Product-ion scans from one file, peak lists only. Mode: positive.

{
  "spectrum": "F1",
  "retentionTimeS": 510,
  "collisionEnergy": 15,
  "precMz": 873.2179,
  "mass_to_charge": [120.8341,287.1007,310.1117,351.2465,351.4080,388.6529,402.2090,527.3181,529.1512,567.1780,609.1063,730.6119],
  "RelativeIntensity": [6.0,19.8,5.8,5.8,5.4,5.7,5.2,4.4,52.6,10.2,100.0,6.3]
}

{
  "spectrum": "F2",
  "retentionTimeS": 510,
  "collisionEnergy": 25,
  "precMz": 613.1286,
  "mass_to_charge": [259.0759,277.0866,303.0663,321.0763,367.0392,388.1193,432.1086,477.0872],
  "RelativeIntensity": [100.0,31.1,8.7,27.1,6.4,5.1,38.8,5.4]
}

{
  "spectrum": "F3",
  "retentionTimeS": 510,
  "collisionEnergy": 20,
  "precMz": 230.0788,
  "mass_to_charge": [51.0813,84.9600,119.0018,137.0600,141.0373,145.8502,154.9575,158.9887,163.0279,174.9002,182.1010,189.0439,192.9109,202.0107,202.0974,207.0545,219.0698,228.1233,230.0797],
  "RelativeIntensity": [2.9,6.3,5.2,6.0,4.7,5.1,5.2,5.2,18.1,5.2,7.7,15.9,7.4,11.2,5.8,20.4,5.4,4.9,100.0]
}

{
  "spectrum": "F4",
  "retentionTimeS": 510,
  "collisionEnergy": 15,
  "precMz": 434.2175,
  "mass_to_charge": [223.0968,258.1854,434.2174],
  "RelativeIntensity": [1.6,1.7,100.0]
}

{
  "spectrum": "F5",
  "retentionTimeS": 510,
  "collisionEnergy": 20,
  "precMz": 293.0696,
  "mass_to_charge": [149.0235,161.0651,205.0161,208.0066,220.2601,223.9046,224.9229,228.9131,232.9284,241.9138,249.0427,250.9016,251.8996,264.9295,268.9126,269.8725,269.9107,275.0493,282.1526,287.8824,288.8807,293.0690],
  "RelativeIntensity": [4.9,7.8,11.6,3.4,2.5,2.6,2.8,2.5,3.1,2.5,30.8,7.0,14.5,2.8,3.2,5.4,7.6,4.9,2.5,3.5,2.8,100.0]
}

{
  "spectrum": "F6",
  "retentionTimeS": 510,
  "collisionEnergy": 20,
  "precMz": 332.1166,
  "mass_to_charge": [177.0548,187.1443,215.1396,257.0113,266.9112,285.8828,288.0657,308.9002,309.0482,309.0778,309.9010,314.1059,322.0976,326.9109,332.1168],
  "RelativeIntensity": [100.0,6.7,4.1,26.4,5.1,7.4,7.7,35.9,5.2,5.1,4.3,16.1,4.2,5.7,93.2]
}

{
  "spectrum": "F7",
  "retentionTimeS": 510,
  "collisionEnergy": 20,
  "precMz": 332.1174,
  "mass_to_charge": [156.1024,177.0550,198.1136,244.0404,248.9006,257.0122,267.8725,285.8837,288.0671,289.0097,308.9007,309.0475,309.9029,332.1168],
  "RelativeIntensity": [33.1,100.0,4.5,6.2,4.2,28.4,6.4,4.5,10.2,4.4,42.6,4.5,4.1,23.3]
}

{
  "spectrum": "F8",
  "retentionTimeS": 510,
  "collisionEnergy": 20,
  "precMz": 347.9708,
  "mass_to_charge": [85.0285,87.0516,158.9585,240.0221,250.0037,268.0142,269.0407,286.0249,302.0030,319.9622,324.9720,337.9729,342.9823,347.9712],
  "RelativeIntensity": [4.2,4.3,4.3,6.2,5.6,100.0,5.0,38.0,4.1,6.8,10.3,7.3,6.5,68.3]
}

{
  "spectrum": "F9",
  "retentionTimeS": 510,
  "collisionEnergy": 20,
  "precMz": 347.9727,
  "mass_to_charge": [240.0212,250.0037,268.0143,286.0248,319.9616,324.9713,337.9726,342.9806,347.9712],
  "RelativeIntensity": [7.0,7.8,100.0,29.1,5.0,8.9,6.0,4.2,60.5]
}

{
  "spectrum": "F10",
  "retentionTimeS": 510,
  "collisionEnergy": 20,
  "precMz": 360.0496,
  "mass_to_charge": [178.0163,217.0386,218.0423,247.0379,275.0483,291.0280,293.0595,301.0503,319.0231,319.0570,337.0333,338.0322],
  "RelativeIntensity": [7.8,7.5,5.8,12.5,10.9,27.0,6.9,9.3,100.0,12.6,41.4,5.1]
}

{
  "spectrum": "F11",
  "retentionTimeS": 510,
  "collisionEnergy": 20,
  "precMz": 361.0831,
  "mass_to_charge": [178.2252,253.0160,276.0320,301.0498,304.9986,319.0608,320.0215,323.0093,338.0325,343.1166,361.0836],
  "RelativeIntensity": [7.8,7.7,5.1,22.5,4.2,100.0,16.7,6.6,56.9,4.2,8.0]
}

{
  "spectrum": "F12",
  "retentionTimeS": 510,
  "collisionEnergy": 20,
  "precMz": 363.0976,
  "mass_to_charge": [259.0756,277.0862,278.0461,283.0553,297.1807,305.1575,321.0756],
  "RelativeIntensity": [100.0,37.9,26.8,4.2,4.2,26.8,12.3]
}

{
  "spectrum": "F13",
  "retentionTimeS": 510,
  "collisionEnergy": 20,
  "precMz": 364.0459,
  "mass_to_charge": [142.1279,188.0709,232.9294,238.0041,251.0499,256.0147,266.9710,274.0408,278.0478,279.0307,279.0479,281.9938,300.0045,307.9973,318.0158,323.0193,326.0071,340.8753,340.9459,341.0312,341.0671,358.6919],
  "RelativeIntensity": [5.4,9.9,6.3,36.9,5.7,34.4,6.8,24.2,6.3,27.5,18.7,32.4,91.2,27.7,19.7,57.6,44.4,5.6,6.4,100.0,15.1,5.5]
}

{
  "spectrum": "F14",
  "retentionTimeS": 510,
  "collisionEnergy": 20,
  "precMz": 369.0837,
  "mass_to_charge": [193.0500,329.0006,347.0117],
  "RelativeIntensity": [100.0,6.5,5.2]
}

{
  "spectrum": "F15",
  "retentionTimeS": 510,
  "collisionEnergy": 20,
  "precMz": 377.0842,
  "mass_to_charge": [120.0031,120.0807,185.0210,201.1023,201.1276,215.0527,217.0372,253.0378,257.7356,261.0441,274.1184,279.0543,284.1032,297.0532,302.1132,308.0214,309.0841,335.0336,349.0583,354.3882,359.0696,377.0844],
  "RelativeIntensity": [2.3,4.0,2.1,7.7,1.8,3.5,1.4,1.4,1.7,1.4,4.8,2.6,2.4,3.9,3.7,1.4,1.4,1.9,2.2,1.5,1.5,100.0]
}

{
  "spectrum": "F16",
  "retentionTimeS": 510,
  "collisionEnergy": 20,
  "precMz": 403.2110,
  "mass_to_charge": [137.0600,189.1232,193.0861,209.1178,209.1651,227.0907,227.1258,227.1758,307.0243,341.0660,356.9439,359.0763,385.1986,403.2074],
  "RelativeIntensity": [5.6,4.4,6.9,5.8,11.3,9.9,9.8,100.0,4.2,11.3,5.5,5.4,5.6,84.5]
}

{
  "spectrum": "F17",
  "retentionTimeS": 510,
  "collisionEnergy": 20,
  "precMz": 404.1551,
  "mass_to_charge": [137.0599,175.0758,178.2264,193.0862,228.0665,228.1030,228.1799],
  "RelativeIntensity": [100.0,6.1,6.7,52.5,4.7,7.3,5.8]
}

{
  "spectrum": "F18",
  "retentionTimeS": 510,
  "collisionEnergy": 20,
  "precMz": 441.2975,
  "mass_to_charge": [92.8773,123.0890,142.1179,172.8669,233.2887,264.7715,265.0158,265.1049,265.1408,289.2245,290.9227,307.0265,320.0230,337.0382,441.2975],
  "RelativeIntensity": [1.5,2.1,0.9,1.8,1.7,1.2,4.9,21.7,3.6,1.8,1.6,6.4,1.6,1.7,100.0]
}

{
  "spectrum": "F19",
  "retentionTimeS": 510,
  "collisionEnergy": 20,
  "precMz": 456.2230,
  "mass_to_charge": [58.0653,456.2242],
  "RelativeIntensity": [100.0,75.7]
}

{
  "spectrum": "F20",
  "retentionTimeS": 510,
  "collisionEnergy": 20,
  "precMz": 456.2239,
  "mass_to_charge": [58.0654,199.0218,456.2251],
  "RelativeIntensity": [100.0,5.2,77.5]
}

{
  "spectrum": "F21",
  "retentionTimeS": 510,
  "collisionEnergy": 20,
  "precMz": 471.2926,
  "mass_to_charge": [229.1293,230.1333,471.2923],
  "RelativeIntensity": [100.0,6.3,13.8]
}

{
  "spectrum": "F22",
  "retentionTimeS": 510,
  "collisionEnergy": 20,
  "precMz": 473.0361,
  "mass_to_charge": [244.9790,262.0063,262.9900,295.0244,296.0220,335.0264,353.0371,371.0476,375.9799],
  "RelativeIntensity": [12.3,5.7,29.2,7.7,37.7,83.8,100.0,23.9,6.4]
}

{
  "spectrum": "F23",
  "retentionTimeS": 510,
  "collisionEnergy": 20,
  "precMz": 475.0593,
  "mass_to_charge": [178.2293,217.0381,314.9845,332.9953,351.0056,395.1014,475.0582],
  "RelativeIntensity": [4.1,7.8,4.9,23.1,5.1,100.0,10.0]
}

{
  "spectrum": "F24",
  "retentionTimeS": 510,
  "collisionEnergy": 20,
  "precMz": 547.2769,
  "mass_to_charge": [135.9975,138.0437,258.1867,349.1117,413.8284,434.2177,495.8268],
  "RelativeIntensity": [4.0,4.2,4.9,4.1,4.0,100.0,4.1]
}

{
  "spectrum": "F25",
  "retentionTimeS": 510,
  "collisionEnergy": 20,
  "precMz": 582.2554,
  "mass_to_charge": [69.0357,74.8752,104.9080,129.0386,151.8349,192.8010,244.1698,253.7711,257.1535,295.7682,310.8307,331.8237,335.8246,420.2020,431.9129,432.8242,460.0570,515.6894,538.0275,582.2545],
  "RelativeIntensity": [4.7,2.6,3.9,5.1,4.7,2.6,25.3,4.1,4.5,4.5,4.9,5.2,4.1,4.9,4.2,4.7,4.7,4.7,4.8,100.0]
}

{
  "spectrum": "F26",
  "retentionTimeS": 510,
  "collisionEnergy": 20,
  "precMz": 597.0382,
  "mass_to_charge": [178.2259,183.0629,239.0205,318.9770,409.0241,427.0346,436.9651,454.9760,472.9864,597.0380],
  "RelativeIntensity": [7.7,77.1,4.8,5.5,86.9,100.0,5.0,14.3,20.1,5.0]
}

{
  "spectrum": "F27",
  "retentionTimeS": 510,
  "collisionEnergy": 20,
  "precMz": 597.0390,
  "mass_to_charge": [80.9618,162.0980,183.0629,232.9855,316.8977,387.1611,409.0242,427.0353,454.9757,472.9873,484.4314,488.9333,504.9219,530.1119,597.0419],
  "RelativeIntensity": [4.4,4.7,51.6,7.1,4.1,6.8,100.0,50.3,15.1,9.3,4.2,4.1,6.8,4.3,4.8]
}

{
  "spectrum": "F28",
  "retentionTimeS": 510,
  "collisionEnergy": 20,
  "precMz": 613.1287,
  "mass_to_charge": [259.0758,277.0861,303.0651,321.0760,339.0851,366.9908,388.1190,432.1084,613.1370],
  "RelativeIntensity": [30.0,9.3,4.3,16.4,4.3,4.7,7.0,100.0,7.3]
}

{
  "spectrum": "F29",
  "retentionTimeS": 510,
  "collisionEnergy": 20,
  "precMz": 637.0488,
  "mass_to_charge": [111.9517,130.0390,130.9829,232.9856,335.0267,352.0538,353.0367,358.9310,371.0490,407.0232,414.9832,432.0105,432.9952,436.0188,448.9782,450.0202,466.9620,468.0307,532.1946,614.0496],
  "RelativeIntensity": [4.9,8.8,5.6,14.5,41.2,6.3,51.1,6.7,9.4,4.3,8.7,20.5,22.9,8.9,5.5,100.0,5.8,32.1,4.6,5.3]
}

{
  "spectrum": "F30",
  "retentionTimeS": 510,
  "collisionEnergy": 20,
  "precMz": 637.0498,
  "mass_to_charge": [166.1459,232.9854,260.8698,262.9895,281.0008,335.0270,353.0372,353.1100,358.9323,371.0471,375.0936,376.9407,394.9509,432.0129,432.9941,450.0197,451.0029,468.0307,469.0147,473.0376,508.1512,528.8049],
  "RelativeIntensity": [4.2,17.4,4.5,6.3,5.6,4.7,49.7,4.5,5.1,33.7,4.2,9.0,4.3,6.0,13.2,40.8,10.6,100.0,4.4,7.2,4.5,4.1]
}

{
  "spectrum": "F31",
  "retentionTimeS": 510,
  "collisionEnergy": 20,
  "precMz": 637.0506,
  "mass_to_charge": [121.0284,178.2139,183.9220,232.9853,276.1020,284.0886,335.0264,353.0367,353.1087,354.1154,358.9311,371.0483,414.9839,427.1566,432.0096,432.9932,450.0202,451.0041,468.0302],
  "RelativeIntensity": [4.2,4.4,4.4,16.5,4.1,6.8,47.3,49.2,6.8,4.2,5.0,10.8,5.7,5.1,30.9,23.4,100.0,6.7,39.6]
}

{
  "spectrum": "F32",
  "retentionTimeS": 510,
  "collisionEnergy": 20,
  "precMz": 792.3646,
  "mass_to_charge": [232.9855,283.1747,305.1571],
  "RelativeIntensity": [21.7,15.0,100.0]
}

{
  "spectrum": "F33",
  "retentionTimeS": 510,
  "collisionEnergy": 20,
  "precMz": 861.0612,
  "mass_to_charge": [53.9282,90.0732,150.8788,178.2276,199.0369,204.0866,211.2519,232.9853,262.9654,278.9947,279.9922,280.9775,353.9977,371.0233,372.0071,450.9813,468.0070,468.9905,487.0030,610.0234,660.0103,730.3025],
  "RelativeIntensity": [5.8,6.1,6.2,12.2,7.9,11.1,6.1,55.9,11.6,15.0,100.0,7.6,11.2,52.8,6.2,12.7,46.9,60.9,11.9,6.1,6.8,6.3]
}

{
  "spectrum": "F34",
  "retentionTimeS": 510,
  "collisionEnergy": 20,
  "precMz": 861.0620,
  "mass_to_charge": [152.1197,178.2283,199.0372,204.0865,232.9855,252.1507,254.0369,262.9662,278.9944,279.9922,280.9755,353.9978,371.0228,450.9812,461.9686,467.9701,468.0064,468.9910,479.9808,487.0005,633.1105,681.4890],
  "RelativeIntensity": [4.9,10.8,5.4,4.9,46.3,4.9,5.1,6.2,14.2,100.0,10.5,15.6,49.2,17.2,7.8,6.7,42.3,55.2,8.5,6.0,4.9,5.3]
}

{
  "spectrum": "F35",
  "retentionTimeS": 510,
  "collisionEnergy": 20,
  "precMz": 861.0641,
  "mass_to_charge": [106.0932,199.0378,232.9857,262.9669,278.9952,279.9924,280.9765,287.0998,314.8362,353.9969,357.0822,371.0236,450.9453,450.9799,461.9706,468.0070,468.9525,468.9907,479.9826,487.0029,508.0056,710.8115],
  "RelativeIntensity": [4.3,5.3,44.1,12.2,16.4,100.0,8.2,4.3,4.2,13.7,4.3,44.8,4.6,18.1,7.6,38.2,6.0,49.1,11.6,7.8,4.4,4.5]
}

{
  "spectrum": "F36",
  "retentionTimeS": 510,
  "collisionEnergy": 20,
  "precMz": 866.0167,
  "mass_to_charge": [131.0462,178.2254,211.0036,232.9853,274.0919,295.0249,296.0217,318.9697,354.8925,374.9810,375.9820,376.0321,393.0049,455.9359,471.9633,472.9625,473.9462,490.9744,491.9576,500.9991,508.9217,763.2759],
  "RelativeIntensity": [6.2,20.6,10.9,43.6,6.7,8.0,30.4,6.3,5.9,12.3,7.7,6.7,35.6,38.1,9.8,100.0,92.9,36.3,52.0,13.8,6.1,6.0]
}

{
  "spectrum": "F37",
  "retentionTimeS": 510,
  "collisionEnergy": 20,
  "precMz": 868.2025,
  "mass_to_charge": [259.0760,265.1190,287.1009,344.1288,479.1986,480.1452,502.1028,523.1880,524.1349,529.0597,567.1770,604.0913,622.0204],
  "RelativeIntensity": [9.6,4.7,11.9,12.7,16.6,4.5,5.7,15.1,68.4,41.8,100.0,19.9,4.6]
}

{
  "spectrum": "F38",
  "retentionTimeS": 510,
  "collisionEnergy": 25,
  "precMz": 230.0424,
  "mass_to_charge": [70.0643,81.0690,84.9589,105.0328,109.0641,114.0656,117.0844,121.9720,125.0703,133.9769,137.0591,140.0161,142.0070,142.0858,179.0025,181.0968,184.0965,185.0958,205.9898,206.9977,208.0054,230.0423],
  "RelativeIntensity": [23.7,15.1,14.6,21.5,24.5,44.4,38.4,14.0,16.2,15.7,58.3,17.2,17.7,23.0,30.3,100.0,40.0,18.3,12.8,60.6,95.2,82.3]
}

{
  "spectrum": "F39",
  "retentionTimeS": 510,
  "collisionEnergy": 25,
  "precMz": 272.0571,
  "mass_to_charge": [105.0340,140.9986,152.0323,166.9917,184.0066,184.0409,205.0196,208.0063,211.0036,212.0017,230.0123,230.0465,248.0016,249.0096,272.0571],
  "RelativeIntensity": [7.6,11.8,12.7,5.8,5.0,6.5,8.2,9.4,6.7,100.0,9.7,20.0,6.2,7.1,91.5]
}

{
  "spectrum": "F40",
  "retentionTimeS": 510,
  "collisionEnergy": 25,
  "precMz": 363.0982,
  "mass_to_charge": [259.0756,260.0595,277.0862,278.0465,283.0559],
  "RelativeIntensity": [100.0,7.1,28.9,6.7,7.5]
}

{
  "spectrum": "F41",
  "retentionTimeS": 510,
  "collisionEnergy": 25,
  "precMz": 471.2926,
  "mass_to_charge": [114.0657,229.1291,230.1331],
  "RelativeIntensity": [4.5,100.0,6.3]
}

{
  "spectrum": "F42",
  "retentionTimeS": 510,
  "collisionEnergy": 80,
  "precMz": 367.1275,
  "mass_to_charge": [56.9650,91.0543,98.9753,100.9912,107.0491,119.0018,137.0123,143.0014,145.0173,161.0118,163.0280,178.2275,223.0280],
  "RelativeIntensity": [100.0,7.5,4.6,22.8,4.4,61.1,10.7,4.9,6.7,5.2,26.1,5.2,5.4]
}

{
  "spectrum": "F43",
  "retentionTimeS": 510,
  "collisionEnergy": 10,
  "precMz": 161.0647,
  "mass_to_charge": [116.9748,126.0439,132.9697,137.9871,139.0517,161.0648],
  "RelativeIntensity": [2.9,0.9,4.3,0.7,8.3,100.0]
}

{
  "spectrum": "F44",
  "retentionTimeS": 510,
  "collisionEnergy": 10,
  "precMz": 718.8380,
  "mass_to_charge": [64.9895,122.0708,164.8749,174.1859,178.2288,286.3474,287.1010,288.2823,342.8382,387.8618,482.1481,512.0626,529.3220,610.9814,678.5841,718.8367],
  "RelativeIntensity": [5.1,5.0,4.4,5.7,7.6,5.1,5.3,5.8,5.3,2.7,5.7,5.7,4.9,5.4,4.6,100.0]
}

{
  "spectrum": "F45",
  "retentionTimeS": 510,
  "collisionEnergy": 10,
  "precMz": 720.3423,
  "mass_to_charge": [127.1363,127.9685,130.0991,149.9735,189.0872,193.2010,285.0607,296.3470,343.0981,352.7482,400.8832,507.2615,565.9433,567.0972,635.2884,687.5375,720.3420],
  "RelativeIntensity": [3.5,3.4,3.4,2.0,22.3,2.0,3.3,3.2,3.6,3.5,2.4,3.8,3.3,3.4,7.9,3.6,100.0]
}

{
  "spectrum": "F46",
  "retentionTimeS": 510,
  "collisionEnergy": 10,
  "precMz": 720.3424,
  "mass_to_charge": [50.0455,52.9698,82.9310,87.8622,116.1238,189.0870,200.8948,227.9584,229.8561,327.1052,635.2889,687.7722,699.0371,720.3413],
  "RelativeIntensity": [4.6,4.6,2.5,5.5,4.8,19.2,4.2,4.9,3.0,4.5,7.9,4.9,4.8,100.0]
}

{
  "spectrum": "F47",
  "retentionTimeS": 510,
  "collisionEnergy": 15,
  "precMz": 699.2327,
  "mass_to_charge": [265.1187,435.1213],
  "RelativeIntensity": [8.0,100.0]
}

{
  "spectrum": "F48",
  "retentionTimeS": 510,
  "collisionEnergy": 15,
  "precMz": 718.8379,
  "mass_to_charge": [160.8577,168.9874,228.1773,237.8580,265.1183,282.2761,287.1003,324.8377,345.1411,446.1065,449.3004,487.9677,546.7706,569.7510,586.1458,609.0057,615.6074,632.1821,634.8878,643.6061,687.7766,718.8371],
  "RelativeIntensity": [5.0,7.6,5.6,6.3,14.3,5.8,15.1,6.3,17.7,6.9,6.5,5.4,7.0,6.5,6.6,5.2,5.9,6.6,5.8,6.6,6.4,100.0]
}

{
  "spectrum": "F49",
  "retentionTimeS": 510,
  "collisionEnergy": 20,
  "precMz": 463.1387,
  "mass_to_charge": [85.8881,135.9099,155.0317,170.8830,178.9668,259.0757,277.0859,303.0667,307.0244,321.0768,323.0557,339.0868,341.0661,364.1716,383.0874,403.0123,407.9678,419.1491,421.0233,436.1414,439.8457,463.1396],
  "RelativeIntensity": [2.1,1.4,2.1,1.6,1.7,7.3,2.2,2.7,3.5,8.1,2.9,2.1,4.6,2.0,6.9,8.4,2.0,7.5,18.0,2.1,3.1,100.0]
}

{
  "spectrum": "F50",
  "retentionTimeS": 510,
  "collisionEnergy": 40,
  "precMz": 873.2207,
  "mass_to_charge": [70.0652,130.0503,206.0490,259.0760,260.0599,263.0685,277.0865,287.1012,288.1033,309.0827,485.1622],
  "RelativeIntensity": [4.8,4.3,7.4,100.0,10.2,5.9,32.1,15.3,4.9,4.9,9.3]
}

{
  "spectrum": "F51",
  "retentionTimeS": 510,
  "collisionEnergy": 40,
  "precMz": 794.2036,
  "mass_to_charge": [206.0497,259.0760,260.0600,277.0866],
  "RelativeIntensity": [5.0,100.0,7.5,28.8]
}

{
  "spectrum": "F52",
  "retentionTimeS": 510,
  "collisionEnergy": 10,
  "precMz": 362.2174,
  "mass_to_charge": [362.0872,362.1246,362.1595,362.2173],
  "RelativeIntensity": [0.9,1.1,0.5,100.0]
}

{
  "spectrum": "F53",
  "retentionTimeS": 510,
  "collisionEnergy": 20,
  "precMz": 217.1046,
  "mass_to_charge": [72.0807,114.9714,175.9717,176.9719,200.1281,217.1048],
  "RelativeIntensity": [0.8,0.7,0.6,2.7,0.8,100.0]
}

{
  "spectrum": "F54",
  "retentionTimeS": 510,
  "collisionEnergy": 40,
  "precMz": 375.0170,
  "mass_to_charge": [84.0810,107.0492,199.0277,217.0382,233.0106,235.0276,235.0490,253.0382,271.0488,295.0486],
  "RelativeIntensity": [4.3,5.6,14.5,26.2,15.0,10.7,4.6,100.0,58.1,5.6]
}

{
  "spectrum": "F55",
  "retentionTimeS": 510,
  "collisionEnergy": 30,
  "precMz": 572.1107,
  "mass_to_charge": [198.0560,217.0361,235.0467,254.0138,272.0245,290.0351,296.0247,308.0248,310.9891,314.0354,324.0197,332.0248,336.0197,342.0303,348.0196,350.0355,352.0147,366.0307,370.0254,376.0149,394.0256,396.0777],
  "RelativeIntensity": [17.8,36.1,24.1,27.5,71.2,10.9,29.4,14.3,7.4,8.8,100.0,7.8,6.7,25.0,6.8,38.9,49.6,7.5,19.8,15.6,11.5,61.1]
}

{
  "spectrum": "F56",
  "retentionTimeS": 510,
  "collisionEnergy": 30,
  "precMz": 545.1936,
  "mass_to_charge": [114.0665,177.0550,181.0975,259.0758,271.1319,277.0865,279.1455,322.1086,340.1187,432.1346],
  "RelativeIntensity": [100.0,7.7,35.6,41.8,10.3,13.2,4.7,6.6,6.9,16.1]
}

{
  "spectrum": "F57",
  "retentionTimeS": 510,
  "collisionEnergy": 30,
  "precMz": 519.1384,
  "mass_to_charge": [190.9843,225.0414,232.9947,239.0208,243.0521,257.0315,259.0470,275.0423,299.0422,300.0457,317.0528,359.0635],
  "RelativeIntensity": [9.1,7.8,5.1,4.6,13.3,41.0,7.0,16.0,100.0,7.1,19.1,13.1]
}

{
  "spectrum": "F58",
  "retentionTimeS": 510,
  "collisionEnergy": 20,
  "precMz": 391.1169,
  "mass_to_charge": [198.0571,199.0605],
  "RelativeIntensity": [100.0,5.9]
}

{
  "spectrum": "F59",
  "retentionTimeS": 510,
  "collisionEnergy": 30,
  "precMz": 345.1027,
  "mass_to_charge": [89.0597,142.9820,144.0809,168.9975,187.0082,213.0237,223.0279,257.0503,260.0395,265.0161,283.1122,301.0759,327.0927,345.1039],
  "RelativeIntensity": [4.2,13.5,5.9,12.5,100.0,47.3,5.7,26.4,15.8,4.9,4.8,6.0,5.9,7.7]
}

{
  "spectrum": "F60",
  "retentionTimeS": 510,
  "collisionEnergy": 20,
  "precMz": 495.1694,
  "mass_to_charge": [319.1368,495.1689],
  "RelativeIntensity": [100.0,54.4]
}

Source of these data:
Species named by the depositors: Homo sapiens
Project: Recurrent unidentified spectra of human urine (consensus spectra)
